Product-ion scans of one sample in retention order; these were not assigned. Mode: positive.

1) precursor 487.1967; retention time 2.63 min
major (over 10%): 207.0673 259.0995 425.1931 469.1867 470.1901 484.2172 485.1046. minor (up to 10%): 177.0550 223.1313 485.2327.

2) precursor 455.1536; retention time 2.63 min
major (over 10%): 193.0484 245.1028 455.1562. minor (up to 10%): 127.0396 178.0278 194.0500 207.0644 227.0916 229.0849 453.2047.

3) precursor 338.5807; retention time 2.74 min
major (over 10%): 85.0329 112.9936 177.0066 195.0187 271.0576 273.0689 277.1309 317.0553 318.1165 327.0761.

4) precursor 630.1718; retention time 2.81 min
major (over 10%): 85.0275 129.0541 153.0177 303.0868 304.0920 377.0536 449.1460 465.1385 476.1141 630.1714.

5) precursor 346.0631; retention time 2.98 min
major (over 10%): 110.9747 121.0986 141.0741 205.1250 219.0172 223.1298 241.1376 297.0933 301.0334 332.0519.

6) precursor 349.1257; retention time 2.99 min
major (over 10%): 126.9994 164.0692 245.1127 349.1250. minor (up to 10%): 134.9980 182.0787 207.0632 299.0983 331.0500 347.0676.

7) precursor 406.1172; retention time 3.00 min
major (over 10%): 279.0885 297.1004 298.1051 315.1095 383.1020. minor (up to 10%): 251.0988 261.0808 269.1034 280.0947 339.1118.

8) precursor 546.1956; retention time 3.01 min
major (over 10%): 121.0626 147.0448 149.0599 152.1077 177.0561 207.0634 298.1429 299.1425 400.1538 546.1972.

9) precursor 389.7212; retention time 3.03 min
major (over 10%): 207.0659 375.7199 389.7193. minor (up to 10%): 127.0381 185.1012 202.1647 209.1431 222.0851 354.2077 354.7050.

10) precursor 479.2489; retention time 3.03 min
major (over 10%): 127.0351 133.1005 177.0560 177.1271 195.1414 251.0642 321.1058 321.1671 322.1711 339.1806.

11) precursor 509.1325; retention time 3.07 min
major (over 10%): 175.0386 191.0835 207.0666 307.1287 451.1705 494.1780 495.1804 509.1299. minor (up to 10%): 389.1721 452.1782.

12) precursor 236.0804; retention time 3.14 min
major (over 10%): 93.0655 98.9747 121.1004 124.9919 143.0008 149.0980 185.0105 203.0231 221.0316 236.0808.

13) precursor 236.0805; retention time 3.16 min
major (over 10%): 121.0991 122.1026 143.0019 149.0948 161.0121 170.8403 179.0218 184.0776 203.0245 221.0346.

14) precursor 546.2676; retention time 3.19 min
major (over 10%): 149.0893 175.0384 207.0642 218.1168 380.1739 528.2616 529.2631 543.3080 546.2720. minor (up to 10%): 303.0835.

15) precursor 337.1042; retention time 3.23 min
major (over 10%): 177.0540 290.1095 294.9304 316.0634 337.1008. minor (up to 10%): 127.1100 175.0338 195.0792 273.0453 302.1389.

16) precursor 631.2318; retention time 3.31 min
major (over 10%): 207.0661 409.1091 410.1113 629.2220 631.2379. minor (up to 10%): 177.0557 245.1115 369.1086 629.1492 629.3102.

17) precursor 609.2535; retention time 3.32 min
major (over 10%): 175.0390 207.0646 301.0715 369.1154. minor (up to 10%): 119.0457 147.0422 208.0690 302.0730 303.0828 351.1088.

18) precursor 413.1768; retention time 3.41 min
major (over 10%): 105.0181 145.0485 153.0196 165.0917 175.0346 177.0516 195.0667 251.1228 363.1269 374.1536.

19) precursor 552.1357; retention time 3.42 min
major (over 10%): 178.0554 271.0547 286.0456 289.0573 301.0733 304.0829 305.0831 339.1086 549.1313 552.1337.

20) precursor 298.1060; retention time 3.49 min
major (over 10%): 115.0102 174.0582 183.0655 185.0484 214.0737 255.0902 267.0711 275.1071 278.0888 298.1089.

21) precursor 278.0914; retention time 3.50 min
major (over 10%): 98.9754 133.0636 161.0111 203.0219 221.0318 226.0651 235.0729 244.0809 256.0971 278.0896.

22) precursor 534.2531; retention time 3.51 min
major (over 10%): 143.0694 173.0968 187.1109 205.1225 215.1050 233.1155 234.1201 251.1277 413.1788 453.1763.

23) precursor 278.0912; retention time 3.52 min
major (over 10%): 105.0692 158.9995 189.1281 203.0228 217.0659 226.0671 235.0721 245.0324 269.0888 278.0878.

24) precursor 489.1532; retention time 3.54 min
major (over 10%): 242.0811 243.0850 480.1470 489.1514. minor (up to 10%): 121.1017 162.0534 177.0550 227.0571 377.0551 481.1468.

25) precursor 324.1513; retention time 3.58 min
major (over 10%): 254.1272 262.1319 285.1130 291.1325 300.1431 302.1571 306.1349 314.1334 315.1424 324.1521.

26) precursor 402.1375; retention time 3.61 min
major (over 10%): 105.0339 217.0577 226.0676 235.0745 269.0897 278.0908 298.0889 307.0963 311.0994 350.1162.

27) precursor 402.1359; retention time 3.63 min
major (over 10%): 105.0302 181.0212 218.0688 226.0683 235.0706 269.0876 278.0873 298.0888 337.1701 350.1078.

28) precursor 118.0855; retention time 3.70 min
major (over 10%): 115.4999 118.0853.

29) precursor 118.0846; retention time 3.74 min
major (over 10%): 105.5223 118.0856. minor (up to 10%): 91.0529.

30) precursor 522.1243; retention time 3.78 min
major (over 10%): 274.0699 275.0756 522.1194. minor (up to 10%): 177.0536 259.0989 265.0871 293.1283 439.1866 501.1031 520.2491.

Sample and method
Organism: Citrus sinensis
MS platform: maXis 4G
Preparation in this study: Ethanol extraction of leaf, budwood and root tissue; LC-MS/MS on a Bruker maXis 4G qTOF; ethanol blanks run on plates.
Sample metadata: genotype: rootstock Swingle; strain: Valencia scion; setting: orchard grove; material: Leaf; extract: ethanol; disease rating: 3.5
Data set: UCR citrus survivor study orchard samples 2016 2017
